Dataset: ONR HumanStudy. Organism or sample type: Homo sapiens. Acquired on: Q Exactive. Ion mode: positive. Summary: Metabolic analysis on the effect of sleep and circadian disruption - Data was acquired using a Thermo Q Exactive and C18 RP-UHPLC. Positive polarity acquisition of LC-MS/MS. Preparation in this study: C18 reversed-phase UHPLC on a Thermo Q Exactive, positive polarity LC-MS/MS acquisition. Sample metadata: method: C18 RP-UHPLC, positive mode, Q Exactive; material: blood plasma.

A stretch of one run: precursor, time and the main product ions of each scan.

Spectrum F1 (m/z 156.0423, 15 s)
74.0966	19
75.0998	1
96.9217	2
96.9686	1
98.9188	2
110.0712	6
112.0522	2
130.0629	12
131.0665	1
156.0420	100

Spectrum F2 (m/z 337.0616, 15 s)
80.9479	40
82.9449	33
90.9765	11
96.9217	100
98.9189	6
132.0033	10
138.0525	4
140.0682	7
162.0500	7
164.0291	4
164.9304	6
175.0454	5
203.0769	7
204.0243	17
221.0183	5
279.0552	9
280.0911	6
337.0610	62

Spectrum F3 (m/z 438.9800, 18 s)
62.9821	4
80.9479	11
82.9449	3
96.9217	4
112.8957	3
135.0029	3
150.9768	1
154.9691	2
160.0607	2
164.9301	2
191.0401	2
199.9906	5
207.0140	3
255.0323	2
381.0235	15
382.0219	2
403.0075	100
404.0103	11

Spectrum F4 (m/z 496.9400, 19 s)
80.9479	25
82.9449	11
96.9216	7
112.8959	6
135.0030	10
150.9786	4
164.9299	4
198.8622	4
199.9908	5
203.0555	5
207.0174	3
331.0441	5
353.0282	6
381.0219	18
403.0074	100
404.0111	10
460.9657	22
462.9628	6

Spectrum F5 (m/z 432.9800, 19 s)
80.9479	5
82.9458	2
96.9227	2
112.8971	2
135.0029	5
140.0701	1
203.0797	2
204.0242	4
215.9644	2
269.0522	1
279.0608	1
315.0801	4
337.0610	32
359.0431	6
375.0242	2
396.9987	100
398.0022	12
398.9992	6

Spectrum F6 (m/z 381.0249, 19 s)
62.9821	12
80.9479	15
82.9450	13
96.9218	6
132.0030	4
135.0029	20
150.9766	5
162.0501	8
164.9300	21
191.0405	7
199.9907	55
203.0527	100
204.0610	11
255.0324	17
323.0195	14
337.0351	9
353.0372	4
381.0254	90

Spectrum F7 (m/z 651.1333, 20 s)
182.0423	3
199.9906	2
204.0245	2
257.0739	2
269.0477	7
287.0580	3
301.0372	1
315.0789	100
316.0824	13
317.0839	2
337.0606	1
359.0433	46
360.0468	6

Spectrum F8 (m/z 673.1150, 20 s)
132.0031	3
182.0424	2
199.9908	8
203.0767	3
204.0242	9
217.0564	2
221.0877	2
247.0661	3
279.0554	5
315.0788	68
316.0823	9
323.0200	2
337.0612	100
338.0647	13
359.0439	3
381.0255	37
382.0282	5
673.1150	5

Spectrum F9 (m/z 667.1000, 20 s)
112.8950	1
182.0415	1
257.0737	2
285.0225	2
303.0309	2
315.0788	55
316.0825	6
331.0529	17
332.0561	2
353.0360	3
359.0422	1
375.0155	100
376.0180	13
377.0163	6
403.0064	1
667.0909	2

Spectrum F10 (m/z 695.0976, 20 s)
138.0539	4
199.9904	7
204.0247	14
257.0518	4
269.0479	22
279.0589	4
287.0571	11
301.0424	5
315.0793	67
316.0877	5
337.0612	65
338.0645	8
353.0370	5
359.0436	100
360.0475	14
381.0312	4
403.0073	28
695.0964	17

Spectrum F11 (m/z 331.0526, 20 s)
56.9652	5
125.1071	2
142.0195	1
164.9324	2
181.0675	2
199.0755	4
200.0263	1
211.0691	3
217.0891	2
225.0544	10
231.0671	1
243.0650	10
261.0754	3
269.0432	5
287.0542	17
288.0616	2
305.0649	5
331.0527	100

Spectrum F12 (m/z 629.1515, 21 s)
132.0032	2
138.0527	1
203.0767	3
204.0243	6
217.0557	1
221.0872	1
233.0502	1
247.0659	3
279.0555	3
315.0787	15
316.0826	2
337.0610	100
338.0643	13
339.0677	1

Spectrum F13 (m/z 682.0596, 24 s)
107.1278	1
112.8963	1
196.0955	1
209.8015	1
257.0738	1
315.0434	6
315.0784	100
316.0819	11
317.0889	1
345.9842	2
362.3234	1
389.9797	5
390.9846	12

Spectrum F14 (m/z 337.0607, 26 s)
62.9820	5
132.0031	14
138.0525	6
146.0187	4
174.0868	4
175.0453	7
176.0656	7
178.0086	5
203.0766	13
204.0241	26
217.0553	5
218.0760	39
221.0870	5
233.0503	5
247.0660	6
267.0450	4
279.0553	16
337.0608	100

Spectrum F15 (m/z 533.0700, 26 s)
158.9599	4
196.9762	9
210.0525	5
222.0464	4
236.9710	4
238.0027	4
239.0120	4
251.9832	9
264.9870	41
280.0121	6
281.9909	6
283.0002	4
324.0008	100
325.0081	10
353.0321	11
367.9913	30
369.0027	4
369.1165	9

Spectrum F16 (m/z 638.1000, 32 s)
82.0481	2
132.0655	35
160.0603	100
161.0651	3
247.0943	4
293.0972	65
294.1054	11
342.0909	2
561.2898	3
599.2831	3

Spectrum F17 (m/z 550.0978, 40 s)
112.0995	7
144.0823	3
146.0601	14
159.0933	2
188.0705	100
189.0741	14
205.0970	34
206.1029	5
249.0643	3
302.0180	11
303.0262	1
346.0084	9
347.0219	4

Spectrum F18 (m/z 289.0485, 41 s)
56.9652	7
84.9603	5
85.0292	4
132.0819	2
174.0252	6
192.0329	10
215.0522	6
217.0647	15
222.0457	2
235.0751	11
243.0435	7
249.0635	4
261.0277	4
261.0540	100
262.0585	13
267.8862	4
279.0643	40
280.0716	5

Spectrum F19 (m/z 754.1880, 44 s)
132.1383	3
146.0614	6
148.1815	3
188.0707	100
189.0765	12
191.2074	3
205.0970	54
206.1031	6
249.0636	3
302.0222	5
321.3996	3
325.8288	3
346.0109	20
598.0750	3

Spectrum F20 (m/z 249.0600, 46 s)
59.9663	1
98.0976	1
116.0714	3
117.9883	2
120.0818	2
146.0620	7
176.0716	2
185.9294	4
186.0586	1
188.0704	9
189.0756	2
203.9381	18
208.9437	16
226.9542	28
230.1413	2
232.0622	2
249.0605	100

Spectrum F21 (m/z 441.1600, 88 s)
73.0998	5
87.8990	4
111.1317	4
117.0607	5
160.0217	5
163.1079	5
313.8349	6
321.1235	14
395.1582	100
396.1675	17

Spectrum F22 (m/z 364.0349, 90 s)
57.0706	16
69.0165	7
70.9763	7
116.0652	7
149.0258	11
180.2267	8
219.0942	7
223.8186	7
259.0764	7
274.0395	100
275.0442	14
326.1031	7

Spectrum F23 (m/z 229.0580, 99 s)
61.9429	5
64.0335	4
86.0606	8
128.9521	21
146.9623	20
161.9632	5
163.9411	8
181.0970	100
181.9529	10
182.1015	10
186.9564	7
211.1263	75
212.1311	10

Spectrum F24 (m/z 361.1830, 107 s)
57.0705	4
61.0330	2
66.0658	2
86.0970	4
114.0271	3
201.9765	2
207.9803	3
256.3200	3
338.9139	3
361.1821	100

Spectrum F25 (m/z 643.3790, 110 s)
81.0704	4
84.0812	4
102.0913	100
104.9744	3
123.1184	17
124.9624	3
128.1086	4
202.1096	5
220.2370	3
260.1148	7
532.6938	4
568.3334	4
568.9260	4

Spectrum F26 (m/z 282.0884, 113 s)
68.0497	4
92.0493	12
108.0443	32
109.0476	9
122.0711	5
124.0869	68
125.0906	19
157.0146	6
158.0064	44
159.0102	11
204.0436	7
205.0468	14
206.0388	100
207.0424	23
208.0425	3
213.1132	7
214.1168	4
282.0890	42

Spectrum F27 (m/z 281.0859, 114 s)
68.0498	5
92.0493	24
93.0524	9
108.0443	43
109.0477	18
122.0710	7
124.0869	98
125.0906	36
156.0112	30
157.0147	27
158.0066	43
204.0437	65
205.0467	72
206.0388	100
207.0423	9
213.1133	9
214.1166	10
281.0861	91

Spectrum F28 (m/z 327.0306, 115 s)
163.0073	3
181.0170	40
182.0230	3
199.0278	84
200.0311	9
206.0141	6
217.0380	11
224.0243	5
244.9790	10
262.9636	5
262.9889	100
263.9083	6
263.9924	10
280.9992	84
282.0073	8
286.0045	19
299.0137	3
304.0156	13

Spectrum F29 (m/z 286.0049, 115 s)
56.9654	4
113.8707	2
119.1192	2
163.0080	4
181.0173	39
183.0341	3
199.0278	100
200.0337	10
201.0454	4
217.0415	14
232.2196	2
244.9817	11
262.9888	63
263.9946	5
280.9990	63
281.2771	3
282.0064	4
286.0080	3

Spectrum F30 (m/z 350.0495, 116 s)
163.0085	6
181.0170	39
199.0277	81
200.0338	7
201.0456	2
217.0419	8
244.9829	12
262.9622	4
262.9889	100
263.9969	7
264.9903	2
267.9957	3
280.9992	90
282.0070	7
286.0047	21
299.0152	6
304.0203	15
308.9717	5

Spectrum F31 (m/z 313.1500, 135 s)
57.0706	1
81.0710	2
84.9604	2
120.0808	100
121.0857	9
130.9034	1
166.0882	3
232.9294	2
248.9022	2
250.9420	2
266.9155	2
268.0959	11
269.7309	2
285.0885	1
286.1092	2

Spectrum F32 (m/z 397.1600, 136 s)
361.1823	4
397.1595	100

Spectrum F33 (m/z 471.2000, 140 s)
108.0442	4
156.0137	1
156.0765	4
254.1048	1
311.0799	4
353.0912	3
435.2196	6
436.2342	1
471.1965	100

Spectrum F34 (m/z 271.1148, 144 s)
271.1145	100

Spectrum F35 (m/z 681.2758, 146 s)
110.0717	16
152.0704	78
159.0794	7
159.0931	8
224.1103	30
250.0912	7
266.1202	10
267.1126	39
268.1205	7
284.1284	15
285.1225	79
286.1314	31
299.1427	12
301.1568	11
411.1604	13
429.1656	100
430.1687	38
462.1778	7

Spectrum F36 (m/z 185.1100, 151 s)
55.9348	20
84.9596	100
88.0215	8
90.9475	11
102.9702	21
105.9348	14
116.9721	7
117.9798	10
120.9809	11
123.9454	17
128.9508	17
135.9455	8
143.9968	18
146.9614	13
162.0070	20
163.0046	10
163.9400	28
181.9508	18

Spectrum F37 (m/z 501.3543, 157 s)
81.0703	4
84.0811	2
102.0913	100
103.0953	4
118.0873	8
118.9202	2
123.1179	11
128.1077	2
184.1711	3
193.0558	2
224.9979	2
455.6684	2
501.3534	35

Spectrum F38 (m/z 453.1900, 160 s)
104.1073	7
115.0401	8
152.0549	4
155.0726	4
162.8797	4
184.0752	5
291.0995	7
388.8976	4
413.2731	7
453.1866	100

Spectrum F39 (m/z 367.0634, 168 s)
84.0818	3
149.0843	3
182.9991	17
201.0070	41
219.0206	14
239.0128	4
257.0716	4
264.9715	13
264.9940	5
303.0248	4
315.8900	4
321.0309	100
322.0397	14
324.0056	13
339.0418	57
340.0502	5
344.0511	5
362.0614	4

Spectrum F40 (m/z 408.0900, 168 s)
89.0607	4
182.9983	6
197.0820	5
201.0072	28
219.0195	3
257.0710	4
264.9721	9
282.9822	3
303.0229	5
320.9754	3
321.0308	100
322.0394	11
326.0417	3
339.0420	75
344.0468	26
357.0568	3
358.0751	3
362.0652	10

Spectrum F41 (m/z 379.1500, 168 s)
53.9754	3
88.9690	3
187.0790	3
191.9513	3
202.1093	3
379.1488	100

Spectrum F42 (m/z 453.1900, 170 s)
104.1074	3
161.0155	3
184.0752	5
275.0417	3
317.9384	4
453.1854	100

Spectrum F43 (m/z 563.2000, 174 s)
89.0602	4
192.1223	3
205.9174	3
345.1935	4
366.3286	3
563.1997	100

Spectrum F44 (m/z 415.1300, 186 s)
61.0477	4
68.0093	4
74.0639	4
89.0605	5
133.8606	5
347.8628	25
365.8765	5
375.8593	28
393.8670	7
415.1259	100

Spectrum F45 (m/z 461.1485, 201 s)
112.9911	7
131.0032	6
133.1203	1
149.0139	4
202.1100	1
225.0467	5
267.9814	1
285.0830	2
323.0976	1
339.2389	1
341.1053	28
342.1147	7
397.1398	4
415.0890	4
415.1429	100
416.1465	27
417.1518	2
445.9778	1

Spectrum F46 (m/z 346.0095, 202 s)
70.0659	4
85.0294	7
101.0247	11
112.1010	37
172.0320	5
174.0114	6
174.0944	6
187.1264	12
191.0852	10
215.0993	8
215.1216	100
216.1232	4
217.0311	6
231.1168	5
255.1165	6
269.1337	7
302.0248	20
315.1334	17

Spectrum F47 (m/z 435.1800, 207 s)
69.0702	5
77.8842	6
81.0707	6
95.0861	6
139.1583	8
414.2560	7
435.1772	100

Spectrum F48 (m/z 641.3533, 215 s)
57.0341	5
86.9070	6
99.0814	29
135.0805	62
159.9656	6
209.1171	100
210.1231	7
245.1231	6
430.3040	8
448.3140	8
456.3069	6

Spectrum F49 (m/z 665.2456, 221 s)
101.0244	16
162.0565	10
187.0891	12
188.0707	77
189.0768	10
205.0973	34
215.0844	13
232.0878	13
233.0915	52
269.0954	17
291.1012	13
315.0636	7
315.1010	96
315.1381	100
316.1042	11
316.1420	19
333.1069	29
443.1535	10

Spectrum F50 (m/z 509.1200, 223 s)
93.0707	7
117.9605	7
121.1028	45
184.0754	7
195.9612	6
199.1153	28
202.1110	6
213.1655	8
214.1732	6
253.1946	7
255.1768	8
270.1969	100
271.2059	28
329.1264	7
347.1369	7
445.1513	9
447.1453	7
509.1249	45

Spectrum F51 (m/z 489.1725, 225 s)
56.9655	4
123.0427	6
123.1180	4
172.9426	26
190.9414	4
190.9539	23
195.9604	6
290.7719	4
327.1657	6
345.1762	7
357.6941	3
363.1878	5
407.1281	16
425.1301	38
426.1403	6
443.1409	100
444.1437	29
445.1506	4

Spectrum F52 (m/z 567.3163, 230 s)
57.0343	4
73.9093	3
81.0705	6
89.0600	4
99.0804	24
103.0395	4
133.0871	7
135.0805	100
136.0847	10
171.1569	4
173.1194	13
225.8482	3
267.1398	5
345.0076	4
355.2679	19

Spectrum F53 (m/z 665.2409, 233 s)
162.0562	9
172.0781	22
187.0898	20
188.0708	45
205.0972	28
229.1002	22
233.0918	45
269.0944	9
291.1006	8
315.1015	100
315.1381	65
316.1046	15
333.1117	13
443.1440	32
488.2778	16
511.1960	45
512.2135	18
529.2066	29

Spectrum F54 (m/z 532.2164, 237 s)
136.9230	6
154.9320	29
172.9428	100
190.9562	87
195.9589	89
213.9693	74
347.1940	10
365.2057	11
409.1394	6
415.3126	17
427.1454	37
428.1567	14
445.1570	100
446.1598	26
447.1629	5
473.0173	5
486.1932	15
487.1926	5

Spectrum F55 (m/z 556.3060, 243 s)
53.9190	5
60.9279	4
91.0542	100
135.0820	37
164.1082	15
193.2288	5
209.1199	14
225.1284	8
534.5063	7

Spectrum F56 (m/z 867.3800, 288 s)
86.0965	3
148.9836	2
184.0753	4
315.1574	2
395.9804	2
428.8128	2
437.2010	12
444.9525	2
453.0769	3
453.1676	100
454.1706	32
455.1749	5
831.8036	2

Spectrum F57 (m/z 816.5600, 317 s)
57.0707	1
60.0810	2
71.0863	1
86.0964	16
87.1005	1
104.1079	2
124.9998	5
146.9817	7
184.0733	100
185.0768	12
186.0807	5

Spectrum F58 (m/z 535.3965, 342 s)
67.0545	1
69.0701	2
81.0699	2
83.0855	2
95.0854	2
97.1011	2
109.1011	1
121.1011	1
143.0699	2
253.1409	2
255.1561	100
256.1595	15
277.2151	2
283.1857	1
303.2281	3
339.2499	5
501.3948	1
535.3970	14

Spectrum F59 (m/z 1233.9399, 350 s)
71.0861	3
86.0964	28
146.9817	56
209.9995	2
357.2069	3
359.2167	59
360.2235	3
361.2323	42
362.2423	9
577.5249	3
599.5061	5
617.4737	20
618.4828	3
639.4568	100
640.4591	42
641.4768	5
782.5828	4
783.5777	4

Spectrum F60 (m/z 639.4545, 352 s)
81.0705	1
217.0836	1
247.0953	4
323.1999	3
325.2156	3
341.2115	3
343.2238	1
359.2162	60
360.2195	14
361.1692	3
361.2319	100
362.2355	17
363.2411	1
621.4492	5
622.4619	3
623.4679	1
639.4559	83
